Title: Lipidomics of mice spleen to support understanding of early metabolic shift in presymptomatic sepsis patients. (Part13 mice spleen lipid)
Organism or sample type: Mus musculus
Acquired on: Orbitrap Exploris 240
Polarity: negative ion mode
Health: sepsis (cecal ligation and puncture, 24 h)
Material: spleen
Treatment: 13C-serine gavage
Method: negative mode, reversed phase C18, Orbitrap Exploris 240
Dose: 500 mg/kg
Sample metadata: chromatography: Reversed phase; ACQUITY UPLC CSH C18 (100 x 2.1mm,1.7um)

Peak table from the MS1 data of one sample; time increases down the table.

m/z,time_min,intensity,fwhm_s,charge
607.138,7.46,1.6e5,6,1
288.936,7.48,1.8e5,11,-
912.030,7.48,1.8e5,3,-
966.099,7.48,1.7e5,6,1
892.172,7.49,5.8e5,7,-
931.104,7.49,2.1e5,5,-
749.580,7.50,9.9e5,8,1
930.112,7.50,3.6e5,8,-
958.054,7.50,3.6e5,5,1
988.548,7.50,1.8e5,6,-
861.549,7.51,8.8e5,7,1
968.086,7.51,3.8e5,7,-
970.082,7.51,3.4e5,5,1
982.087,7.51,3.3e5,6,1
918.480,7.51,3.0e5,9,1
842.547,7.51,2.7e5,10,-
877.154,7.51,2.6e5,4,-
946.157,7.51,2.6e5,4,-
521.083,7.51,2.2e5,8,-
924.497,7.51,1.8e5,6,-
952.051,7.52,5.9e5,7,1
862.183,7.52,4.6e5,7,1
673.098,7.52,2.7e5,7,-
918.205,7.52,2.6e5,7,1
900.497,7.52,2.0e5,10,-
203.087,7.53,1.1e6,10,-
962.081,7.53,6.1e5,9,1
814.541,7.53,3.8e5,10,-
203.074,7.53,3.8e5,10,-
880.152,7.53,3.1e5,9,1
201.071,7.53,2.5e5,11,-
859.185,7.54,8.6e5,8,1
744.227,7.54,7.1e5,8,-
920.562,7.54,6.4e5,10,1
654.087,7.54,4.9e5,8,1
908.149,7.54,3.5e5,6,-
982.533,7.54,3.2e5,13,1
811.127,7.54,3.0e5,8,-
734.533,7.54,2.8e5,7,-
656.067,7.54,2.7e5,7,-
858.187,7.54,2.7e5,6,-
749.525,7.54,2.4e5,10,-
920.081,7.54,2.3e5,5,-
744.252,7.54,2.1e5,5,-
986.468,7.54,1.9e5,10,-
890.162,7.54,1.6e5,6,-
953.121,7.55,7.7e5,9,1
931.154,7.55,7.5e5,7,1
653.086,7.55,6.8e5,8,-
832.511,7.55,5.7e5,9,1
671.099,7.55,5.3e5,8,1
856.510,7.55,5.2e5,9,1
894.481,7.55,3.9e5,9,1
1007.147,7.55,3.4e5,7,-
786.527,7.55,2.8e5,8,-
567.087,7.55,2.1e5,8,-
1067.112,7.55,2.0e5,9,-
772.528,7.55,1.7e5,5,-
580.495,7.57,7.2e5,7,1
964.079,7.57,4.3e5,8,1
803.105,7.57,3.3e5,7,1
648.481,7.57,2.5e5,3,-
227.494,7.57,1.9e5,12,-
853.134,7.58,4.0e5,8,1
570.466,7.58,2.0e5,8,-
857.124,7.58,2.0e5,12,-
1050.519,7.58,1.8e5,4,1
970.171,7.58,1.6e5,7,-
655.066,7.59,3.8e5,7,-
687.149,7.59,3.1e5,7,1
889.158,7.59,2.3e5,7,-
968.174,7.59,2.2e5,9,-
854.522,7.60,3.6e5,10,-
879.121,7.60,2.4e5,8,-
878.123,7.60,2.3e5,7,-
795.534,7.60,1.5e5,6,-
1006.522,7.61,1.7e5,8,-
685.151,7.62,5.6e5,8,1
967.174,7.62,2.6e5,7,-
916.540,7.62,1.9e5,10,1
936.538,7.62,1.6e5,5,-
932.517,7.63,1.1e6,10,1
834.566,7.63,3.7e5,7,1
1001.508,7.63,3.5e5,10,1
860.518,7.63,2.7e5,12,1
373.045,7.63,2.6e5,5,-
969.173,7.63,2.0e5,8,-
207.976,7.63,1.8e5,24,-
792.531,7.64,7.7e5,8,1
445.084,7.64,6.2e5,8,-
819.549,7.64,4.6e5,8,-
1062.476,7.64,2.8e5,10,-
1068.493,7.64,2.2e5,8,-
799.163,7.64,1.9e5,8,1
239.903,7.64,1.5e5,8,-
757.191,7.65,1.1e6,7,1
505.051,7.65,9.3e5,6,1
938.534,7.65,5.3e5,9,1
641.105,7.65,4.6e5,6,1
446.085,7.65,3.2e5,6,-
1130.461,7.65,2.3e5,7,-
1061.474,7.65,1.9e5,8,-
855.526,7.65,1.8e5,7,-
923.140,7.65,1.7e5,10,1
954.508,7.65,1.7e5,6,1
938.476,7.65,1.6e5,8,-
858.117,7.65,1.5e5,6,-
952.095,7.66,7.7e5,6,1
847.086,7.66,3.8e5,8,1
916.166,7.66,2.8e5,8,-
917.166,7.66,2.7e5,7,1
887.528,7.66,2.1e5,8,-
922.497,7.66,2.0e5,8,-
447.082,7.66,1.9e5,8,-
842.206,7.66,1.5e5,6,-
820.188,7.67,1.4e6,7,1
829.193,7.67,9.1e5,8,1
1000.504,7.67,5.2e5,12,-
900.119,7.67,4.8e5,7,1
828.196,7.67,2.4e5,7,-
993.486,7.67,1.9e5,10,-
858.525,7.67,1.8e5,6,1
1007.535,7.67,1.8e5,9,-
820.552,7.67,1.7e5,8,-
1069.496,7.67,1.5e5,9,-
942.067,7.69,3.3e5,6,1
890.089,7.69,2.8e5,8,1
884.053,7.70,1.3e6,7,1
882.055,7.70,1.0e6,7,1
878.160,7.72,2.6e5,6,-
688.492,7.73,2.1e5,9,1
341.049,7.75,2.9e5,17,-
219.845,7.76,7.0e5,16,-
221.842,7.77,4.4e5,17,-
207.837,7.77,3.8e5,16,-
261.892,7.77,2.0e5,17,-
257.819,7.77,1.8e5,14,-
842.034,7.78,1.6e5,7,1
852.063,7.79,9.8e5,7,1
844.032,7.81,2.3e5,7,1
862.091,7.82,1.2e6,8,1
815.175,7.83,3.1e5,8,1
872.118,7.84,4.5e5,7,1
932.100,7.84,3.1e5,9,1
922.075,7.84,2.8e5,10,1
897.188,7.84,2.7e5,8,-
914.073,7.84,1.7e5,7,1
808.507,7.85,2.9e5,9,1
898.186,7.85,2.9e5,10,1
939.161,7.85,2.8e5,9,1
896.188,7.85,2.5e5,9,-
1039.076,7.85,2.0e5,8,1
903.156,7.85,1.5e5,8,-
1028.049,7.85,1.5e5,9,-
1007.148,7.86,5.7e5,10,1
814.539,7.86,3.8e5,9,1
936.453,7.86,3.0e5,10,1
929.132,7.86,2.9e5,8,1
958.533,7.86,2.8e5,12,1
870.478,7.86,2.0e5,10,1
904.156,7.86,1.7e5,9,1
869.165,7.87,1.4e6,8,1
567.088,7.87,1.2e6,7,1
521.082,7.87,1.0e6,6,1
803.105,7.87,9.9e5,7,-
896.562,7.87,5.8e5,10,1
817.158,7.87,4.0e5,8,1
1011.130,7.87,2.1e5,9,1
796.466,7.87,1.6e5,9,1
789.144,7.87,1.6e5,6,1
836.475,7.87,1.5e5,8,1
947.181,7.88,1.2e6,11,1
804.106,7.88,8.2e5,6,1
806.495,7.88,8.0e5,9,1
863.163,7.88,5.4e5,6,1
868.465,7.88,5.1e5,9,1
299.002,7.88,3.9e5,19,-
956.151,7.88,2.2e5,7,1
494.106,7.88,2.0e5,12,1
1026.521,7.88,1.7e5,11,1
1030.045,7.88,1.6e5,8,1
878.591,7.89,1.2e6,10,1
773.533,7.89,3.5e5,11,1
874.482,7.89,2.6e5,9,1
492.109,7.89,2.3e5,13,-
1038.077,7.89,1.8e5,14,-
967.172,7.89,1.7e5,9,1
512.166,7.89,1.6e5,17,-
502.138,7.90,2.8e5,15,1
346.018,7.90,2.1e5,21,-
818.547,7.91,2.4e5,10,-
877.121,7.91,1.8e5,7,-
255.822,7.91,1.7e5,15,-
494.245,7.91,1.6e5,20,-
215.868,7.92,4.6e5,14,-
205.840,7.92,4.0e5,15,-
239.949,7.92,3.7e5,8,-
225.897,7.92,3.4e5,5,-
217.866,7.92,3.2e5,14,-
229.921,7.92,2.7e5,15,-
